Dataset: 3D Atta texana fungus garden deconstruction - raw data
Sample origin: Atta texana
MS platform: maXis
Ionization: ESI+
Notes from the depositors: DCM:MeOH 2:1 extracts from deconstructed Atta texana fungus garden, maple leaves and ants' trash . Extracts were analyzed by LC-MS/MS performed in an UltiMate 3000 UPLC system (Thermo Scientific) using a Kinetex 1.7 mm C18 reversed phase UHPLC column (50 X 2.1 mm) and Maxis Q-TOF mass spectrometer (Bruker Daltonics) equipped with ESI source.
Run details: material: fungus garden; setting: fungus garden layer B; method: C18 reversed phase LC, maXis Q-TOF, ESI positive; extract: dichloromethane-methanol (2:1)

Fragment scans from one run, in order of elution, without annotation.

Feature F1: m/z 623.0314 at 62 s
289.944=55
311.948=43
331.955=111
351.961=79
353.958=44
393.970=226
413.975=134
415.972=115
455.986=153
457.980=70
475.992=217
477.990=353
478.985=48
540.006=925
541.008=128
558.016=292
559.019=44
623.032=999

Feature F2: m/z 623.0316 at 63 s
269.936=54
289.943=77
291.941=44
331.954=116
351.961=84
353.955=49
393.971=223
413.978=157
415.972=154
455.988=208
457.983=77
475.993=227
477.989=396
478.991=52
540.005=999
541.007=115
558.017=353
623.032=968

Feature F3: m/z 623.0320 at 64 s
269.938=43
289.943=61
291.940=44
329.958=44
331.955=124
333.950=45
351.959=82
393.971=226
413.976=138
415.972=140
455.988=199
457.981=55
475.994=239
477.989=364
540.006=999
541.009=129
558.017=321
623.032=869

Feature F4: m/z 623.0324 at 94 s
289.944=61
290.928=46
331.954=128
351.960=101
353.955=45
373.962=43
393.970=243
413.977=146
415.972=160
455.987=212
457.983=66
475.994=240
477.990=385
478.989=45
540.006=999
541.009=127
558.018=372
623.031=962

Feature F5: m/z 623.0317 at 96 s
269.938=45
287.947=51
289.944=79
291.939=41
331.955=108
351.962=84
353.955=48
393.971=239
413.977=149
415.973=148
455.988=211
457.982=72
475.994=249
477.989=400
540.006=999
541.008=123
558.017=336
623.031=889

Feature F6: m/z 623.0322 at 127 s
287.947=46
289.944=72
290.929=46
331.954=126
351.959=92
373.964=40
393.971=199
413.977=139
415.972=126
455.988=196
457.983=66
475.994=234
477.989=371
478.985=46
540.006=999
541.009=124
558.016=353
623.031=930

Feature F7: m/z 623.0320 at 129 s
269.937=60
287.947=50
289.943=69
331.953=127
351.960=81
393.971=228
395.966=55
413.977=151
415.972=142
455.988=223
457.983=78
475.995=203
477.991=378
478.991=52
540.006=999
541.009=103
558.016=348
623.032=900

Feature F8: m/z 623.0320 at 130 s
287.947=51
289.944=72
331.953=129
351.960=102
353.956=54
373.964=49
393.970=222
413.977=167
415.973=158
455.989=204
457.983=66
475.995=248
477.990=403
478.986=48
540.006=999
541.008=126
558.017=347
623.032=925

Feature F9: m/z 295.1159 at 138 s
97.067=522
98.087=559
119.087=715
123.082=835
140.136=694
193.122=865
194.124=865
201.080=999
203.082=522
214.079=574
223.134=694
229.090=857
234.142=596
248.155=783
251.053=790
275.088=678
276.082=552
293.095=671

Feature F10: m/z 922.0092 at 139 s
183.103=31
187.093=30
226.024=53
242.064=37
249.120=31
289.062=30
301.073=286
302.071=60
361.104=45
401.115=31
405.016=32
528.188=35
539.191=45
565.953=42
610.201=32
622.031=36
791.224=41
922.012=999

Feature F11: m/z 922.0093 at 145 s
237.106=51
239.087=38
259.053=57
283.124=37
299.148=42
301.073=210
337.122=38
346.079=37
377.098=47
428.149=50
441.120=36
461.193=37
499.278=36
570.655=40
609.191=39
622.033=43
790.000=48
922.008=999

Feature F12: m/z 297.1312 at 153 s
105.068=149
109.065=97
121.069=152
138.094=99
149.094=92
150.061=95
151.070=119
157.102=139
159.125=88
161.093=108
162.095=98
165.067=118
175.111=116
192.068=105
199.108=143
279.117=98
295.117=185
297.130=999

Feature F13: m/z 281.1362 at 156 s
108.043=155
109.070=94
120.080=195
121.074=116
122.066=93
123.079=115
124.087=174
137.061=133
156.015=190
175.080=158
204.045=374
213.123=119
219.056=174
221.067=120
262.143=90
262.174=104
279.121=121
281.135=999

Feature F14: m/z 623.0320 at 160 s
287.946=48
289.943=66
331.954=105
333.949=52
351.961=94
353.957=54
373.963=53
393.970=221
413.976=164
415.973=134
455.988=172
457.983=63
475.993=238
477.989=384
540.005=999
541.008=127
558.015=328
623.031=889

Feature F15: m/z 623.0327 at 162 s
289.944=76
290.929=59
329.959=51
331.954=112
351.959=108
353.955=55
373.966=51
393.970=265
413.977=166
415.971=157
455.986=228
457.983=61
475.994=211
477.989=403
540.006=999
541.009=127
558.016=353
623.032=832

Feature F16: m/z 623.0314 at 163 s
287.946=53
289.943=64
291.939=45
331.952=129
333.951=44
351.960=94
353.956=51
393.971=226
413.976=161
415.972=154
455.988=177
457.987=55
475.994=212
477.990=401
540.007=999
541.010=130
558.016=313
623.032=869

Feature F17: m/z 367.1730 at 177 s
117.067=108
123.049=132
125.092=136
136.061=129
178.085=117
185.056=118
191.109=161
193.120=104
195.114=104
203.103=112
207.100=185
248.123=183
305.134=129
307.183=113
349.155=114
365.155=285
365.193=179
367.176=999

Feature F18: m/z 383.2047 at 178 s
95.027=111
109.098=77
145.107=92
165.093=73
185.087=96
203.110=86
207.038=75
207.099=70
222.107=124
229.126=71
255.177=74
261.110=69
321.145=73
353.187=87
365.195=168
366.166=87
381.189=846
383.203=999

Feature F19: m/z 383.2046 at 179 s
119.086=73
123.079=63
125.017=58
137.062=72
163.079=57
165.093=60
181.086=97
191.104=63
204.087=64
210.129=60
213.129=77
287.069=56
323.147=64
363.182=75
365.188=154
381.148=135
381.191=578
383.205=999

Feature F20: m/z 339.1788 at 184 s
105.071=177
123.081=124
133.098=174
145.104=234
161.097=128
165.090=127
171.119=140
173.098=245
175.110=149
177.129=117
183.110=160
185.092=135
186.141=142
189.094=124
223.103=118
241.123=180
291.134=127
339.175=999

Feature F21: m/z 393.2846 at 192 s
107.089=514
119.084=457
129.066=407
133.100=999
135.115=477
136.077=410
145.104=443
147.118=767
149.024=496
159.080=376
165.092=621
183.116=451
187.151=363
193.125=530
197.129=381
303.221=352
377.162=582
391.173=470

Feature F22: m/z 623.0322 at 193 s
269.938=45
289.944=62
329.957=46
331.954=129
351.961=101
353.955=48
393.971=241
413.975=152
415.973=144
455.989=201
457.983=72
475.992=211
477.990=376
478.989=57
540.006=999
541.009=115
558.016=380
623.032=987

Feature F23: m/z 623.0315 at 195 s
269.937=56
289.943=53
329.958=51
331.955=140
351.959=98
393.970=251
413.977=179
415.973=137
455.989=189
457.987=68
475.994=241
477.990=430
478.988=51
540.006=999
541.008=133
558.016=349
559.021=46
623.031=950

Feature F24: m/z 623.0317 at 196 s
125.992=55
289.943=79
290.928=44
331.954=131
351.959=88
393.970=237
395.968=48
413.978=150
415.972=138
455.987=213
457.982=51
475.993=235
477.989=386
478.987=44
540.006=999
541.008=112
558.017=343
623.032=885

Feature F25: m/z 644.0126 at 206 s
139.072=58
151.078=96
155.035=58
164.075=69
165.089=69
291.190=296
292.198=114
313.196=128
314.202=67
329.164=74
333.144=67
341.193=65
351.179=196
353.194=999
354.196=152
355.193=81
355.253=72
359.145=61

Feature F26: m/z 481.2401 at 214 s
137.098=175
143.087=186
147.081=159
147.118=214
149.097=226
151.072=145
163.076=229
175.108=210
193.123=182
199.105=275
207.103=172
209.082=153
221.080=154
237.161=157
247.065=149
465.242=156
479.232=437
481.244=999

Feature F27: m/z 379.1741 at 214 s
107.086=204
127.073=168
133.103=137
135.117=132
159.115=152
169.091=152
175.078=147
177.136=103
181.126=118
197.129=110
205.121=134
229.157=146
335.188=147
361.166=152
363.188=152
377.155=167
377.201=218
379.171=999

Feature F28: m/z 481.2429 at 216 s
105.066=107
135.079=172
173.077=101
177.087=102
201.126=137
213.118=127
215.140=145
219.104=108
223.150=217
257.070=102
283.171=190
309.192=120
347.173=106
419.198=119
463.227=148
479.221=478
479.263=192
481.240=999

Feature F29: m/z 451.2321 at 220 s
109.101=125
147.117=151
165.091=231
169.103=125
175.079=156
175.110=112
190.097=105
203.104=98
205.124=153
209.112=151
227.104=98
237.116=148
247.133=187
281.191=113
391.206=98
449.214=261
449.255=254
451.228=999

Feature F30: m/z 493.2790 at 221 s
107.088=221
131.082=174
159.079=148
159.119=200
163.113=142
179.106=144
187.142=130
209.129=152
217.124=143
251.124=129
255.132=131
269.159=164
475.225=135
475.267=129
477.205=140
491.225=275
491.260=287
493.273=999

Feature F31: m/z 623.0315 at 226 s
269.937=52
289.942=74
290.928=54
331.954=112
351.961=103
353.954=54
393.971=219
413.977=161
415.973=142
455.987=214
457.982=55
475.994=231
477.989=369
478.986=53
540.006=999
541.008=125
558.017=332
623.032=883

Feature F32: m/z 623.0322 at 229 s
287.948=48
289.945=64
290.928=48
331.955=136
351.960=81
353.957=45
393.971=238
413.976=134
415.972=141
455.988=192
457.983=69
475.993=203
477.989=390
478.984=47
540.006=999
541.009=116
558.017=312
623.032=912

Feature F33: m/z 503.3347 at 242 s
121.099=309
133.103=305
135.079=205
149.099=225
171.116=289
173.132=451
177.090=240
185.133=315
187.111=251
187.146=404
189.130=313
191.106=370
191.144=210
199.108=230
220.143=217
267.170=212
287.197=218
503.333=999

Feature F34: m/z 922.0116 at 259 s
121.028=67
179.065=68
253.143=67
269.141=61
285.174=71
297.169=58
328.052=87
379.245=62
411.152=67
463.228=107
487.224=94
499.179=77
513.284=77
527.292=92
543.291=71
556.153=61
677.976=78
922.008=999

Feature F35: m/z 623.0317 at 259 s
269.937=43
289.943=76
331.954=110
351.959=103
353.955=55
393.969=255
413.977=149
415.971=132
455.987=191
457.981=49
475.993=227
477.989=377
478.987=52
540.006=999
541.009=104
558.016=315
559.020=48
623.031=911

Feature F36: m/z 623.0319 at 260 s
289.944=71
291.939=45
331.954=101
351.961=103
353.956=52
393.970=222
395.969=49
413.977=147
415.972=158
455.986=204
457.984=55
475.993=229
477.990=385
478.988=47
540.006=999
541.008=103
558.017=310
623.031=912

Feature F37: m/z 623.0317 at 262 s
289.945=60
331.954=139
333.948=42
351.960=71
373.964=41
393.970=209
413.977=151
415.972=122
455.987=202
457.985=59
475.994=211
477.989=421
478.989=49
540.006=999
541.008=110
558.016=353
559.018=52
623.031=873

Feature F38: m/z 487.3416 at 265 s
109.101=171
131.085=118
137.132=168
145.104=106
149.096=112
171.118=276
173.133=221
187.111=115
187.149=228
191.148=129
201.125=108
213.128=131
221.158=128
241.124=107
267.173=120
469.330=208
485.272=135
487.338=999

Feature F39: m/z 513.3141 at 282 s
125.056=71
133.103=98
135.115=88
149.096=94
161.145=74
173.130=79
189.127=73
215.109=96
221.152=82
253.115=72
315.200=78
387.181=127
403.257=74
437.228=104
455.278=889
456.284=363
511.216=119
513.319=999

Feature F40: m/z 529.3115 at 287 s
95.047=55
121.065=71
125.097=64
135.114=54
159.114=84
177.090=54
185.131=81
189.163=56
217.119=59
229.161=55
242.115=54
258.101=55
277.164=56
378.179=55
485.249=77
487.308=59
527.292=125
529.314=999

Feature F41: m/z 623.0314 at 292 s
289.943=69
331.954=128
351.959=72
352.947=44
353.956=50
393.970=238
413.977=154
415.973=153
455.988=209
457.986=66
475.994=216
477.990=364
478.988=44
540.007=999
541.010=124
558.017=342
559.020=49
623.032=922

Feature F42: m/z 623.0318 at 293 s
287.948=46
289.943=80
331.954=103
351.959=80
353.954=49
373.963=48
393.971=243
395.967=45
413.977=166
415.973=123
455.988=198
457.986=61
475.994=244
477.990=336
540.007=948
541.008=106
558.016=325
623.032=999

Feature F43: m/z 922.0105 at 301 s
153.093=100
249.183=62
263.156=61
303.194=78
305.093=58
305.143=86
341.231=63
391.251=68
419.244=67
425.291=86
455.248=77
500.077=58
757.210=62
779.426=59
797.301=63
850.975=60
919.461=58
922.015=999

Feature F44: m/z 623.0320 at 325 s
289.943=62
329.958=54
331.953=115
351.960=80
353.954=58
373.965=56
393.971=217
413.976=174
415.971=127
455.986=216
457.983=66
475.994=257
477.990=417
478.987=53
540.005=999
541.007=130
558.016=364
623.031=980

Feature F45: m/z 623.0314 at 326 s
287.946=50
289.945=94
331.953=126
351.959=90
353.956=58
373.965=56
393.971=256
395.966=48
413.978=163
415.973=172
455.987=187
457.980=65
475.992=212
477.989=384
540.005=999
541.009=121
558.017=333
623.031=923

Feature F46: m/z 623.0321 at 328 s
289.942=105
331.955=141
333.949=46
351.960=82
353.957=56
393.970=258
395.963=50
413.977=152
415.973=135
455.988=251
457.981=60
475.993=257
477.989=419
478.991=53
540.006=999
541.012=104
558.016=315
623.032=938

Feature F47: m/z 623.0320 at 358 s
287.948=49
289.943=77
290.927=50
331.953=112
351.959=100
393.970=253
395.967=56
413.978=170
415.973=136
455.987=225
457.982=75
475.994=236
477.988=410
478.987=51
540.006=999
541.008=114
558.017=335
623.032=963

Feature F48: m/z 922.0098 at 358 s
168.064=69
191.182=56
205.050=68
227.139=62
233.027=62
249.150=63
262.072=79
289.037=69
295.232=57
297.201=106
298.205=81
339.123=79
349.117=58
499.368=55
639.287=61
741.397=61
804.922=56
922.005=999

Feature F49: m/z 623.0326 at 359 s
289.944=81
331.954=113
351.959=89
353.956=54
373.964=46
393.971=244
411.979=44
413.976=125
415.973=155
455.988=203
457.980=69
475.994=195
477.989=387
478.992=52
540.006=999
541.009=137
558.017=373
623.031=978

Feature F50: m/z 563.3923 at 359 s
95.086=121
99.029=100
121.100=67
131.088=66
137.062=71
138.136=71
145.103=110
161.061=75
177.129=68
189.082=68
189.169=82
280.212=67
293.170=64
317.252=73
383.287=70
397.237=73
455.250=68
563.397=999

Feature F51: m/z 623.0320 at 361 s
125.993=54
287.948=53
289.944=67
331.954=123
351.961=98
353.955=60
391.974=52
393.971=250
413.978=120
415.972=119
455.986=243
457.982=61
475.994=237
477.989=429
540.006=999
541.010=114
558.017=373
623.032=901

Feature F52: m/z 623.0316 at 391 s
287.949=72
289.944=107
290.928=54
331.953=100
351.960=105
353.955=66
393.972=260
395.966=54
413.977=179
415.974=160
455.987=221
457.985=68
475.994=244
477.990=396
540.006=999
541.007=112
558.018=297
623.032=857

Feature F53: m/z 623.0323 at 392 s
289.942=87
329.958=49
331.955=135
351.958=89
353.954=46
393.970=219
413.976=166
415.972=124
455.987=212
457.985=69
475.994=203
477.990=426
478.986=48
540.007=999
541.011=98
558.017=316
559.018=49
623.032=961

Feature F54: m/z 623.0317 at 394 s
289.944=77
291.940=48
329.957=55
331.953=118
351.961=108
353.960=52
393.972=229
395.970=49
413.975=146
415.973=128
455.987=234
457.984=77
475.993=235
477.989=356
540.006=999
541.008=124
558.016=317
623.033=869

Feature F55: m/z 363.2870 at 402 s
95.082=49
123.117=55
179.149=55
185.123=50
190.972=49
197.013=55
223.047=45
247.054=52
318.006=50
345.268=73
363.288=999

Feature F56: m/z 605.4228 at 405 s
105.073=66
110.073=82
129.069=80
139.077=85
172.101=76
209.165=68
236.132=72
243.130=70
261.183=92
270.088=72
275.200=84
292.113=64
338.168=66
348.124=66
449.200=69
550.352=64
603.405=102
605.423=999

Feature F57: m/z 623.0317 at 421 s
331.952=119
351.959=88
393.969=279
413.976=170
415.971=148
455.984=220
475.992=249
477.988=395
501.228=92
530.253=94
540.005=999
541.005=120
546.247=101
547.253=116
558.016=337
606.269=233
607.271=81
623.032=814

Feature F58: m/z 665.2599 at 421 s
140.069=87
189.113=62
205.192=78
211.092=72
476.224=61
539.997=60
561.244=58
577.239=65
579.252=63
589.240=77
605.233=75
607.248=176
622.031=999
623.021=60
637.257=151
649.260=99
663.482=184
665.260=740

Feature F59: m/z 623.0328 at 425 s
269.937=51
289.944=60
291.938=50
331.954=123
351.959=106
353.959=49
393.969=222
413.976=139
415.973=142
455.987=204
457.981=75
475.993=250
477.989=416
478.987=50
540.006=999
541.007=114
558.015=275
623.030=998

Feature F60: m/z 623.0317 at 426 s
269.937=54
289.943=72
291.938=49
331.953=112
333.947=59
351.956=100
393.970=258
413.976=171
415.973=162
455.987=217
457.984=67
475.992=246
477.988=420
478.985=58
540.005=999
541.006=142
558.017=349
623.032=860
